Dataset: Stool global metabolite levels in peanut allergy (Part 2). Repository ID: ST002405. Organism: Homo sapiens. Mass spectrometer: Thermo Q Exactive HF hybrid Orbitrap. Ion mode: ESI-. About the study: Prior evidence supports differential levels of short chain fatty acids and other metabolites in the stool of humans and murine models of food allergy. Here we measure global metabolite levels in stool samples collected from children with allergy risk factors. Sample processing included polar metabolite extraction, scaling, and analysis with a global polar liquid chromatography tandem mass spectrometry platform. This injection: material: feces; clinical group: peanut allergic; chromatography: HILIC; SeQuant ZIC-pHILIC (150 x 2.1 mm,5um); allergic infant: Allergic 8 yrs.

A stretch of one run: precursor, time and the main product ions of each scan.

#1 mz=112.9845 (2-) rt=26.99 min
large (above 15% of base peak): m/z 68.995
small (below 15%): m/z 112.985

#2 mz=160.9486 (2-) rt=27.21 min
large (above 15% of base peak): m/z 60.992	72.969	116.959

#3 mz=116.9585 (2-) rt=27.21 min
large (above 15% of base peak): m/z 60.992	72.969
small (below 15%): m/z 71.061	74.120	77.376	96.221	99.925

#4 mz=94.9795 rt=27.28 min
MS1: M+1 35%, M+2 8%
large (above 15% of base peak): m/z 76.969	94.980

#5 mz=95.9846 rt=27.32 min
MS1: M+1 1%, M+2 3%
large (above 15% of base peak): m/z 77.969
small (below 15%): m/z 58.938	71.193	71.306	74.281	74.326	77.607	77.612	86.365

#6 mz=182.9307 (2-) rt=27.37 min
large (above 15% of base peak): m/z 56.995	59.984	60.992	138.941	156.951	182.931

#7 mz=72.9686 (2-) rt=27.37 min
large (above 15% of base peak): m/z 60.553	62.949	62.953	65.452	65.475	65.494	65.498	68.196	68.212	71.022	71.038	71.046	71.069	77.157	77.357	77.812	77.943	80.834

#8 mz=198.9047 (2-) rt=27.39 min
large (above 15% of base peak): m/z 60.992	154.915	198.905
small (below 15%): m/z 72.968	172.926

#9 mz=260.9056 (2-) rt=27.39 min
large (above 15% of base peak): m/z 60.992	72.969	116.959	154.915	160.949	198.905	204.913
small (below 15%): m/z 56.995	59.984	172.925

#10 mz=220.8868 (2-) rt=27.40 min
large (above 15% of base peak): m/z 56.995	59.984	220.887
small (below 15%): m/z 60.992	72.969	120.972	156.216

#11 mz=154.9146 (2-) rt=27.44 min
large (above 15% of base peak): m/z 59.984	72.969	154.915
small (below 15%): m/z 58.935	64.413	77.262	77.397	77.410	77.942	80.958	86.361	92.944	107.879	121.783	133.971	133.981	159.067	161.992

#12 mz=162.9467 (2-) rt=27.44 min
large (above 15% of base peak): m/z 60.992	74.967	118.957
small (below 15%): m/z 61.987	62.996	72.969

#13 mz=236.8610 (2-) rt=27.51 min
large (above 15% of base peak): m/z 59.984	72.969	236.862
small (below 15%): m/z 60.992	130.938

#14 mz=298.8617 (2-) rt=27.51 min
large (above 15% of base peak): m/z 236.861
small (below 15%): m/z 59.984	60.992	72.969

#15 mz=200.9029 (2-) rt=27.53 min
large (above 15% of base peak): m/z 60.992	138.941	156.913	182.931	200.904
small (below 15%): m/z 56.994	59.984	62.996	156.951	174.923

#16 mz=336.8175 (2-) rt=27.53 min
large (above 15% of base peak): m/z 72.969	236.861	292.828	336.817
small (below 15%): m/z 59.984

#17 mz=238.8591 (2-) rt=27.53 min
large (above 15% of base peak): m/z 59.984	72.969	238.860
small (below 15%): m/z 60.992	74.967	74.993	130.938	156.939	220.887	256.870

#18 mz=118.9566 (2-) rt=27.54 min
large (above 15% of base peak): m/z 60.992	74.967
small (below 15%): m/z 62.996	68.224	77.399	77.463	80.940	84.666	86.359	96.221	121.780	133.841

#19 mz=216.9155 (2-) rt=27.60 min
large (above 15% of base peak): m/z 60.992	154.915	198.905
small (below 15%): m/z 72.969	116.959	160.949	172.927

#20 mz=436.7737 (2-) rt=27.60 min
large (above 15% of base peak): m/z 72.969	236.861	374.774
small (below 15%): m/z 59.984	300.377	392.781	436.769

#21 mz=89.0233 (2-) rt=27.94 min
large (above 15% of base peak): m/z 89.023
small (below 15%): m/z 58.142	58.931	59.012	65.849	68.109	71.013	73.823	73.878	73.986	77.207	77.272	77.276	77.287	84.345	84.525	87.007	107.867

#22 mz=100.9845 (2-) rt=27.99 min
large (above 15% of base peak): m/z 56.995	60.992
small (below 15%): m/z 58.932	68.361	68.383	71.063	71.129	71.236	74.302	77.448	77.509	77.938	84.780	86.358	89.953	93.045	96.220	97.519

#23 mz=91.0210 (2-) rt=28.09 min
large (above 15% of base peak): m/z 74.990	91.021	93.000
small (below 15%): m/z 59.966	75.961

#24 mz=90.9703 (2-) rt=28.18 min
large (above 15% of base peak): m/z 74.990	93.000
small (below 15%): m/z 59.966	75.961	90.970

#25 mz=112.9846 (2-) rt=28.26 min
large (above 15% of base peak): m/z 68.995
small (below 15%): m/z 112.984

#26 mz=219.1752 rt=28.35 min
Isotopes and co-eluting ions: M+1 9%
large (above 15% of base peak): m/z 219.176
small (below 15%): m/z 58.935	62.898	68.020	68.078	70.924	70.946	70.966	70.970	70.988	70.993	73.910	74.046	107.874	107.882	133.065	152.091	156.027

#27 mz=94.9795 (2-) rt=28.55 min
large (above 15% of base peak): m/z 76.969	94.980

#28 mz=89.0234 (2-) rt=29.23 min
large (above 15% of base peak): m/z 89.023
small (below 15%): m/z 59.013	71.013	74.226	77.937	87.008	101.684

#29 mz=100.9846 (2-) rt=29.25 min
large (above 15% of base peak): m/z 56.995	60.992

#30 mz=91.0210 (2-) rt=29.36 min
large (above 15% of base peak): m/z 74.990	91.021	93.000
small (below 15%): m/z 59.966	75.961

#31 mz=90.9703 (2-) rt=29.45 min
large (above 15% of base peak): m/z 74.990	93.000
small (below 15%): m/z 59.966	75.961	90.970

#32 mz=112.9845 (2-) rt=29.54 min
large (above 15% of base peak): m/z 68.995
small (below 15%): m/z 112.985

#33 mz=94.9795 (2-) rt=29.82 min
large (above 15% of base peak): m/z 76.969	94.980

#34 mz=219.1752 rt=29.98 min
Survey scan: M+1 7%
large (above 15% of base peak): m/z 219.176
small (below 15%): m/z 58.936	70.909	71.071	76.921	77.942	107.875	122.975	134.164	166.122	184.887	200.139
